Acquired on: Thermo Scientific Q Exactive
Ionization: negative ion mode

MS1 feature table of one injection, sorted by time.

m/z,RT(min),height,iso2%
242.122,1.91,1.4e5,-
554.302,1.91,1.4e5,-
333.192,1.91,1.4e5,-
452.278,1.91,1.2e5,-
105.017,1.91,1.2e5,-
163.077,1.91,1.2e5,-
351.166,1.91,1.2e5,-
184.098,1.91,1.1e5,-
255.197,1.91,1.1e5,-
333.156,1.91,1.1e5,-
402.359,1.91,1.1e5,-
375.202,1.91,1.0e5,-
307.140,1.91,9.9e4,-
269.140,1.91,9.9e4,-
580.362,1.91,9.7e4,-
347.171,1.91,9.7e4,-
253.145,1.91,9.6e4,-
315.145,1.91,9.6e4,-
147.066,1.91,9.1e4,-
391.197,1.91,8.9e4,-
335.171,1.91,8.8e4,-
229.108,1.91,8.8e4,-
236.033,1.91,8.8e4,-
277.129,1.91,8.7e4,-
201.113,1.91,8.7e4,-
275.114,1.91,8.7e4,-
619.289,1.91,8.5e4,-
365.182,1.91,8.3e4,-
556.317,1.91,8.1e4,-
287.150,1.91,8.0e4,-
289.129,1.91,7.8e4,-
500.278,1.91,7.8e4,-
840.575,1.91,7.7e4,-
405.213,1.91,7.3e4,-
816.531,1.91,7.2e4,-
299.259,1.91,7.1e4,-
299.150,1.91,6.8e4,-
257.140,1.91,6.7e4,-
303.145,1.91,6.6e4,-
347.208,1.91,6.5e4,-
512.269,1.91,6.5e4,-
243.124,1.91,6.4e4,-
301.166,1.91,6.1e4,-
104.021,1.91,6.0e4,-
271.119,1.91,6.0e4,-
173.118,1.91,5.9e4,-
217.108,1.91,5.6e4,-
241.217,1.91,5.6e4,-
137.072,1.91,5.5e4,-
245.103,1.91,5.4e4,-
171.056,1.91,5.3e4,-
231.087,1.91,5.3e4,-
373.187,1.91,5.2e4,-
179.035,1.91,5.1e4,-
377.218,1.91,5.0e4,-
239.129,1.91,4.9e4,-
227.165,1.91,4.9e4,-
556.298,1.91,4.7e4,-
153.092,1.91,4.6e4,-
133.992,1.91,4.6e4,-
227.129,1.91,4.5e4,-
257.103,1.91,4.1e4,-
154.051,1.91,3.8e4,-
321.156,1.91,3.5e4,-
213.186,1.91,3.3e4,-
98.967,1.92,2.5e5,-
166.835,1.92,2.1e5,-
264.008,1.92,1.8e5,-
215.092,1.92,1.7e5,-
159.030,1.92,1.3e5,-
247.990,1.92,1.1e5,-
172.098,1.92,9.3e4,-
307.112,1.92,6.4e4,-
319.140,1.92,5.7e4,-
291.145,1.92,5.7e4,-
136.878,1.92,5.1e4,-
541.149,1.92,5.1e4,-
79.957,1.92,3.4e4,-
167.837,1.93,3.4e5,-
165.837,1.93,1.3e5,-
305.161,1.94,2.1e5,-
166.835,1.94,2.0e5,-
164.838,1.94,1.8e5,-
168.832,1.94,7.9e4,-
140.963,1.95,1.4e5,-
185.072,1.95,7.2e4,-
122.037,1.95,6.6e4,-
194.906,1.95,3.9e4,-
202.026,1.95,3.4e4,-
201.802,1.96,2.0e5,-
192.067,1.97,1.7e5,-
155.866,1.97,1.2e5,-
180.859,1.97,6.3e4,-
177.860,1.97,4.3e4,-
156.866,1.97,3.4e4,-
78.959,1.97,3.1e4,-
153.869,1.98,2.0e5,-
223.020,1.98,5.1e4,-
174.861,1.98,3.9e4,-
160.044,1.98,3.6e4,-
